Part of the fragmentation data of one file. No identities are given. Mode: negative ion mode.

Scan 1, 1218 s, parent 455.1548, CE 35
{175.0245 = 3%; 193.0349 = 10%; 279.1230 = 4%; 279.1586 = 2%; 387.1654 = 100%; 388.1688 = 15%; 410.1861 = 2%}

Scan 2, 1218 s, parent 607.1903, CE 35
{397.0405 = 26%; 404.0064 = 19%; 405.0097 = 18%; 431.1418 = 11%; 517.1518 = 99%; 518.1548 = 25%; 521.2726 = 25%; 527.1711 = 62%; 528.1744 = 18%; 531.2704 = 57%; 532.2737 = 14%; 547.2910 = 17%; 561.1789 = 51%; 561.2832 = 47%; 562.1471 = 25%; 571.1651 = 100%; 572.1673 = 29%; 589.1780 = 36%}

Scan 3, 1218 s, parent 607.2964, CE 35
{397.0428 = 9%; 442.1000 = 3%; 517.1540 = 35%; 518.1573 = 8%; 531.1389 = 3%; 531.2722 = 100%; 532.2757 = 27%; 539.3017 = 5%; 561.2855 = 67%; 562.1553 = 9%; 562.2889 = 13%; 563.1597 = 3%; 577.2697 = 2%}

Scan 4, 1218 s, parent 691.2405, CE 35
{385.1684 = 7%; 481.2434 = 87%; 482.2467 = 15%; 514.2834 = 100%; 515.2280 = 6%; 515.2863 = 53%; 516.2847 = 7%; 572.2536 = 6%; 594.1736 = 6%; 611.1201 = 6%; 612.1304 = 7%; 623.2030 = 42%; 624.2070 = 9%; 645.1836 = 61%; 646.1888 = 15%; 672.1159 = 5%; 673.1201 = 25%; 674.1307 = 20%}

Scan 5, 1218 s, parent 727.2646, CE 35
{539.2488 = 100%; 540.2521 = 20%; 619.2050 = 4%}

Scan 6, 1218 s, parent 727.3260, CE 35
{539.2941 = 100%; 540.2976 = 21%; 619.2570 = 4%}

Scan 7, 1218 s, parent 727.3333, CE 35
{539.3013 = 100%; 540.3048 = 22%; 619.2635 = 4%; 625.3445 = 3%; 643.3564 = 3%}

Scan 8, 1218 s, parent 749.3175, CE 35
{539.2242 = 100%; 540.1698 = 21%}

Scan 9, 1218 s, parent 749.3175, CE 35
{539.2123 = 100%; 540.1807 = 22%}

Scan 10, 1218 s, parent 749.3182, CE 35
{539.2007 = 100%; 540.1227 = 24%}

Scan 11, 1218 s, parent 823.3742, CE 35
{479.2273 = 3%; 481.2432 = 100%; 482.2468 = 20%; 503.2246 = 3%; 539.2487 = 2%; 541.2645 = 4%; 542.2674 = 3%; 543.2723 = 2%; 563.2461 = 2%; 617.2570 = 3%; 647.3402 = 56%; 648.3424 = 11%; 679.2568 = 20%; 680.2604 = 4%; 777.2770 = 7%; 778.2804 = 2%}

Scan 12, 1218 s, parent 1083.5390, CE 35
{541.2091 = 100%; 542.0759 = 5%; 542.1529 = 3%}

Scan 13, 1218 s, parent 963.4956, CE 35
{479.2280 = 2%; 481.2432 = 100%; 482.2465 = 16%; 539.2486 = 6%}

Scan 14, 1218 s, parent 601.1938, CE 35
{426.1949 = 4%; 481.2436 = 100%; 482.2469 = 19%; 541.2640 = 2%; 555.1670 = 6%; 562.2342 = 2%; 563.2459 = 5%; 564.2494 = 4%}

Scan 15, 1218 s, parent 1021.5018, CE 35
{539.2487 = 100%; 540.2520 = 19%; 541.2635 = 5%}

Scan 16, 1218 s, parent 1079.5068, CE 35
{539.2489 = 100%; 540.2519 = 17%}

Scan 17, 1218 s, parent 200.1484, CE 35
{158.1336 = 100%; 159.1374 = 4%}

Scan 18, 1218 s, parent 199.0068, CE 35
{74.0241 = 2%; 79.9564 = 10%; 99.0075 = 3%; 119.0519 = 100%; 120.0519 = 10%; 135.0432 = 3%; 137.0952 = 3%; 154.1219 = 3%; 155.1055 = 8%; 158.1172 = 12%; 158.1232 = 2%}

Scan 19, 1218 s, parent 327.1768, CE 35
{113.0358 = 31%; 129.0322 = 9%; 151.1278 = 6%; 157.0298 = 14%; 175.0421 = 8%; 187.0254 = 5%; 193.0544 = 14%; 247.0855 = 8%; 247.1218 = 11%; 265.1704 = 10%; 267.1499 = 5%; 283.1462 = 31%; 283.2189 = 7%; 309.1642 = 100%; 309.1996 = 6%; 309.2166 = 5%; 309.2367 = 13%; 310.1677 = 10%}

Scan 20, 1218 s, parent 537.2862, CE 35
{187.0266 = 14%; 331.2244 = 7%; 333.2408 = 6%; 362.2002 = 7%; 389.2355 = 3%; 419.2479 = 4%; 445.2661 = 4%; 477.2587 = 23%; 478.2622 = 4%; 489.2599 = 9%; 492.1193 = 4%; 494.1356 = 4%; 501.2603 = 3%; 507.2719 = 100%; 508.2751 = 22%; 509.2884 = 4%; 519.2729 = 67%; 520.2766 = 16%}

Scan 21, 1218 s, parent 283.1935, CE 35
{127.0634 = 14%; 128.0475 = 2%; 145.0756 = 100%; 146.0791 = 4%; 239.1518 = 6%; 256.1111 = 4%; 265.1815 = 10%}

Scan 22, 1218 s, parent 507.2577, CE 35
{175.0435 = 2%; 193.0558 = 11%; 289.0860 = 4%; 331.2090 = 2%; 351.0917 = 100%; 352.0956 = 10%; 445.2512 = 2%; 489.2451 = 5%}

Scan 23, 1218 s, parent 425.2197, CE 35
{113.0323 = 4%; 157.0263 = 4%; 175.0386 = 25%; 193.0509 = 19%; 231.1582 = 20%; 249.0988 = 4%; 249.1319 = 62%; 249.1704 = 100%; 250.1354 = 7%; 250.1741 = 13%; 346.1966 = 3%; 349.1957 = 6%; 363.2126 = 52%; 364.2163 = 9%; 365.1920 = 10%; 381.2250 = 11%; 407.2065 = 61%; 408.2101 = 10%}

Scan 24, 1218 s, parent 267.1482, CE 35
{107.0953 = 5%; 161.0382 = 6%; 161.1109 = 4%; 161.1475 = 26%; 163.1270 = 11%; 173.0394 = 4%; 187.0929 = 15%; 205.1415 = 83%; 205.1776 = 5%; 206.1452 = 10%; 207.1210 = 28%; 223.1186 = 4%; 223.1538 = 100%; 223.1896 = 6%; 224.1575 = 12%; 249.1356 = 32%; 249.1720 = 10%; 250.1391 = 4%}

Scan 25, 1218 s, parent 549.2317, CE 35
{481.2436 = 100%; 482.2466 = 20%}

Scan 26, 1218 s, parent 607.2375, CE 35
{531.2206 = 3%; 539.2486 = 9%; 540.2520 = 2%; 561.2309 = 100%; 562.2341 = 21%}

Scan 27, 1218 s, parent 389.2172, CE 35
{113.0329 = 21%; 131.0452 = 2%; 157.0270 = 6%; 175.0392 = 40%; 176.0426 = 2%; 193.0515 = 25%; 194.0557 = 3%; 195.1555 = 4%; 213.1676 = 100%; 214.1712 = 10%; 327.2098 = 13%; 328.2138 = 3%; 329.1894 = 4%; 333.2362 = 4%; 342.1210 = 6%; 370.2655 = 3%; 371.2035 = 35%; 372.2077 = 5%}

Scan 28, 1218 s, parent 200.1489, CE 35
{158.0455 = 100%}

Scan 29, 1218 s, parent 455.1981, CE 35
{175.0411 = 6%; 193.0533 = 47%; 194.0568 = 2%; 279.1500 = 7%; 279.1857 = 7%; 375.1454 = 5%; 387.2018 = 100%; 388.2054 = 15%; 410.2252 = 3%; 411.2378 = 2%; 437.2206 = 3%}

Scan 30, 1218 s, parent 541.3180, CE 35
{175.0436 = 10%; 193.0559 = 18%; 247.1957 = 4%; 275.2299 = 69%; 276.2332 = 10%; 303.2272 = 6%; 307.2591 = 7%; 333.2407 = 7%; 335.2565 = 100%; 336.2599 = 17%; 347.2577 = 12%; 365.2696 = 57%; 366.2735 = 9%; 481.2908 = 43%; 482.2947 = 9%; 483.3067 = 8%; 523.3046 = 27%; 524.3092 = 5%}

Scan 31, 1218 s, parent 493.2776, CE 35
{157.0311 = 11%; 161.0627 = 12%; 175.0435 = 33%; 187.0269 = 12%; 193.0558 = 16%; 264.9480 = 22%; 265.0217 = 20%; 317.1356 = 15%; 317.1697 = 14%; 317.2083 = 12%; 317.2287 = 100%; 318.1695 = 18%; 318.2316 = 13%; 375.2396 = 12%; 431.2706 = 36%; 433.2503 = 69%; 475.2650 = 80%; 476.2680 = 12%}

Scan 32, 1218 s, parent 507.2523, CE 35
{175.0381 = 2%; 193.0504 = 10%; 289.0807 = 4%; 331.2031 = 3%; 351.0864 = 100%; 352.0903 = 10%; 445.2463 = 2%; 489.2401 = 5%}

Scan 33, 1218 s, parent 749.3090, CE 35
{539.2933 = 100%; 540.2971 = 20%}

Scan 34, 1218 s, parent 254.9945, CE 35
{175.0396 = 4%; 187.0067 = 100%; 188.0102 = 6%; 211.1336 = 4%; 219.1388 = 2%; 219.8451 = 10%; 237.1492 = 2%}

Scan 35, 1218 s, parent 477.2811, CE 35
{157.0313 = 3%; 175.0436 = 8%; 187.0269 = 20%; 193.0558 = 9%; 279.0921 = 4%; 283.2204 = 23%; 300.2207 = 3%; 301.1368 = 7%; 301.1763 = 4%; 301.1962 = 5%; 301.2326 = 100%; 302.2360 = 12%; 409.1909 = 7%; 415.2742 = 16%; 430.9828 = 5%; 431.0370 = 3%; 459.2682 = 79%; 460.2726 = 12%}

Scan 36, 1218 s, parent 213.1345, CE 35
{151.1279 = 100%; 152.1317 = 7%; 167.1610 = 2%; 169.1405 = 7%; 195.1223 = 2%}

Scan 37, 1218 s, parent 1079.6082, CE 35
{539.2160 = 100%; 540.2060 = 20%}

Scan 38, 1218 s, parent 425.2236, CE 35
{113.0369 = 5%; 175.0432 = 19%; 193.0555 = 17%; 231.1627 = 10%; 249.1038 = 7%; 249.1364 = 100%; 249.1750 = 67%; 250.1400 = 11%; 250.1790 = 8%; 346.1998 = 5%; 349.2005 = 4%; 363.2170 = 30%; 364.2211 = 5%; 365.1964 = 5%; 381.2293 = 16%; 407.2110 = 42%; 407.2460 = 6%; 408.2147 = 7%}

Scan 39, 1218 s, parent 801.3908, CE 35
{319.1381 = 3%; 385.1676 = 2%; 481.2432 = 100%; 482.2466 = 18%; 539.2494 = 3%; 563.2459 = 3%; 564.2486 = 6%; 565.2546 = 3%; 681.1782 = 2%}

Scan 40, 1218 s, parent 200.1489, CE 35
{158.0529 = 100%}

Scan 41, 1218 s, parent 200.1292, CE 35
{158.0675 = 100%}

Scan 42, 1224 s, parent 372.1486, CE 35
{292.1748 = 100%; 293.1311 = 15%}

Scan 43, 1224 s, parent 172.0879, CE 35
{156.0093 = 100%; 156.9860 = 80%}

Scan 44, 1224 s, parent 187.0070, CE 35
{79.9570 = 42%; 80.9369 = 30%; 107.0156 = 100%}

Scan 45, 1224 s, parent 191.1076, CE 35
{73.0316 = 48%; 81.9517 = 10%; 102.9468 = 25%; 108.0515 = 10%; 109.0272 = 14%; 111.0065 = 100%; 135.0421 = 32%; 145.0990 = 12%; 146.1024 = 18%; 146.9427 = 80%; 147.0417 = 12%; 147.0781 = 16%; 147.1146 = 66%; 148.0733 = 17%; 149.0573 = 15%; 162.8895 = 12%; 173.0050 = 18%; 176.0435 = 16%}

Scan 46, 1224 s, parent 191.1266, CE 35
{72.9175 = 100%; 145.0711 = 2%; 147.0725 = 57%}

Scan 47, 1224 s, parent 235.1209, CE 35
{191.0749 = 100%; 192.0617 = 15%}

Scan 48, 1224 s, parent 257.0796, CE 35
{213.0859 = 100%; 214.0098 = 11%; 231.0832 = 2%; 231.0993 = 2%}

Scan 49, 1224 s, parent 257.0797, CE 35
{213.1101 = 100%; 214.0244 = 3%; 214.0396 = 3%}

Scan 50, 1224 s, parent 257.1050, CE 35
{213.0536 = 100%; 213.9649 = 3%; 213.9918 = 3%; 231.0367 = 9%}

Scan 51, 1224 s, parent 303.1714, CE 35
{113.0326 = 30%; 129.0290 = 13%; 157.0265 = 16%; 211.1515 = 18%; 223.0801 = 11%; 223.1163 = 36%; 239.1855 = 35%; 241.1646 = 9%; 243.1444 = 15%; 258.1800 = 14%; 259.1685 = 15%; 259.1928 = 9%; 285.1588 = 100%; 285.1950 = 33%; 285.2312 = 16%; 286.1626 = 10%; 287.1409 = 24%; 288.1445 = 11%}

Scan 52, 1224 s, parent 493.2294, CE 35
{231.1210 = 14%; 257.1027 = 100%; 258.1063 = 11%; 317.2049 = 3%; 318.1457 = 3%; 395.2253 = 3%; 413.2407 = 2%; 449.2246 = 3%; 475.2386 = 7%}

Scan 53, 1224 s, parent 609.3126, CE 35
{541.3169 = 18%; 542.3209 = 5%; 563.2492 = 13%; 563.3007 = 100%; 564.2532 = 4%; 564.3043 = 25%; 565.2646 = 7%}

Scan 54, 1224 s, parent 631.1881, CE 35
{279.1232 = 7%; 455.1552 = 100%; 456.1582 = 16%; 497.1659 = 2%}

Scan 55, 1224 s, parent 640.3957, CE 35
{464.2535 = 100%; 465.1545 = 26%; 622.2800 = 3%}

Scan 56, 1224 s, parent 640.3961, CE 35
{464.2889 = 100%; 465.2191 = 23%; 578.2943 = 2%; 622.2397 = 3%}

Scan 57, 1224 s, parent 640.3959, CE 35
{464.2747 = 100%; 465.1671 = 25%; 622.2897 = 3%}

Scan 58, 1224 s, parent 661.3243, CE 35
{257.0983 = 3%; 309.2283 = 16%; 319.1643 = 29%; 320.1679 = 3%; 333.0916 = 4%; 341.1490 = 12%; 359.1600 = 4%; 485.2760 = 100%; 486.1594 = 3%; 486.2797 = 16%; 517.1960 = 26%; 518.1988 = 3%; 525.3132 = 6%; 547.2971 = 7%}

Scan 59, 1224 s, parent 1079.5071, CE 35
{539.2374 = 100%; 540.1653 = 4%; 540.1902 = 3%}

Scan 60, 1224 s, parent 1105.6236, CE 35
{541.2555 = 100%; 542.1737 = 20%}

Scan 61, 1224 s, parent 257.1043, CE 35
{231.1222 = 100%; 232.1262 = 9%}

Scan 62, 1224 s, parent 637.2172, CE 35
{187.0063 = 3%; 245.9464 = 11%; 460.1544 = 6%; 460.2706 = 4%; 461.1454 = 2%; 462.2853 = 100%; 539.2488 = 59%; 540.2522 = 12%; 548.1703 = 14%; 576.3175 = 4%; 592.1614 = 17%; 593.1687 = 9%; 594.1746 = 9%; 610.1716 = 2%; 619.3116 = 3%; 620.3072 = 7%}

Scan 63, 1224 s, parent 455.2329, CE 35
{177.0717 = 16%; 193.0553 = 7%; 243.1614 = 5%; 261.1736 = 28%; 277.1700 = 7%; 279.1510 = 15%; 279.1808 = 16%; 279.1858 = 100%; 280.1889 = 10%; 319.1837 = 12%; 321.2003 = 14%; 361.1988 = 11%; 387.1658 = 9%; 387.2039 = 18%; 395.2022 = 9%; 395.2071 = 61%; 396.2102 = 8%; 437.2210 = 40%}

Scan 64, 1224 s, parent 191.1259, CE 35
{73.0362 = 100%; 74.0398 = 2%; 145.1160 = 2%; 146.1195 = 3%; 147.1318 = 19%}

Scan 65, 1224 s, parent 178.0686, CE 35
{133.9799 = 100%}

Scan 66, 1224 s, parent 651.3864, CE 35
{202.0716 = 11%; 391.2849 = 20%; 392.2882 = 3%; 448.3063 = 22%; 449.3095 = 4%; 576.3533 = 100%; 577.3566 = 20%; 609.3747 = 27%; 610.3781 = 6%; 633.3751 = 8%}

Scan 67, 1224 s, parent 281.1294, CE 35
{96.9687 = 3%; 113.0345 = 2%; 169.1025 = 2%; 191.1253 = 54%; 192.1288 = 7%; 193.1776 = 4%; 201.0852 = 6%; 219.1593 = 8%; 219.1956 = 3%; 235.1192 = 100%; 236.1228 = 12%; 237.1350 = 14%; 237.1470 = 3%; 237.1716 = 36%; 237.2078 = 5%; 238.1756 = 4%; 263.1525 = 10%; 263.1896 = 5%}

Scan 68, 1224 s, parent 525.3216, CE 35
{319.0960 = 13%; 331.2612 = 10%; 349.2733 = 23%; 385.2766 = 5%; 391.2878 = 8%; 403.2886 = 7%; 407.2840 = 21%; 419.2851 = 7%; 437.1846 = 27%; 438.1880 = 7%; 445.3028 = 5%; 455.1970 = 4%; 465.2945 = 19%; 466.2980 = 4%; 481.1745 = 85%; 482.1781 = 17%; 507.3087 = 100%; 508.3123 = 27%}

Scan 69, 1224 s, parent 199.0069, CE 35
{74.0235 = 9%; 79.9564 = 44%; 99.0069 = 11%; 120.0511 = 45%; 135.0421 = 15%; 135.8990 = 4%; 137.0941 = 13%; 137.8960 = 5%; 153.1250 = 4%; 154.1202 = 7%; 154.8919 = 6%; 155.1041 = 40%; 155.1405 = 6%; 158.1149 = 100%; 170.9373 = 7%; 181.0825 = 8%; 181.1190 = 9%; 181.1291 = 5%}

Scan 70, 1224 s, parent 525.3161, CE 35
{319.0906 = 8%; 331.2557 = 12%; 349.2679 = 26%; 350.2714 = 5%; 385.2712 = 6%; 391.2823 = 10%; 403.2833 = 8%; 407.2786 = 22%; 419.2797 = 8%; 437.1792 = 16%; 445.2974 = 6%; 463.3095 = 4%; 465.2891 = 22%; 466.2928 = 6%; 481.1690 = 53%; 482.1725 = 10%; 507.3033 = 100%; 508.3069 = 34%}

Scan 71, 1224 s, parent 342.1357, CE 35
{106.9924 = 6%; 124.0206 = 100%; 176.0662 = 3%; 191.1274 = 2%; 269.0997 = 24%; 276.1518 = 5%; 278.1677 = 6%; 311.1235 = 3%; 323.2182 = 4%; 324.1232 = 12%; 342.1354 = 4%}

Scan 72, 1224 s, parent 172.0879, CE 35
{155.9620 = 100%; 156.9521 = 40%}

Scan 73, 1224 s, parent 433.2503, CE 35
{157.0311 = 2%; 175.0434 = 6%; 239.1900 = 11%; 257.2021 = 100%; 258.2058 = 12%; 371.2443 = 29%; 372.2479 = 5%; 373.2238 = 3%; 389.2566 = 7%; 415.2381 = 27%; 416.2417 = 6%}

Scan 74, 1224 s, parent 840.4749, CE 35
{539.2493 = 100%; 540.2524 = 16%; 720.3578 = 3%}
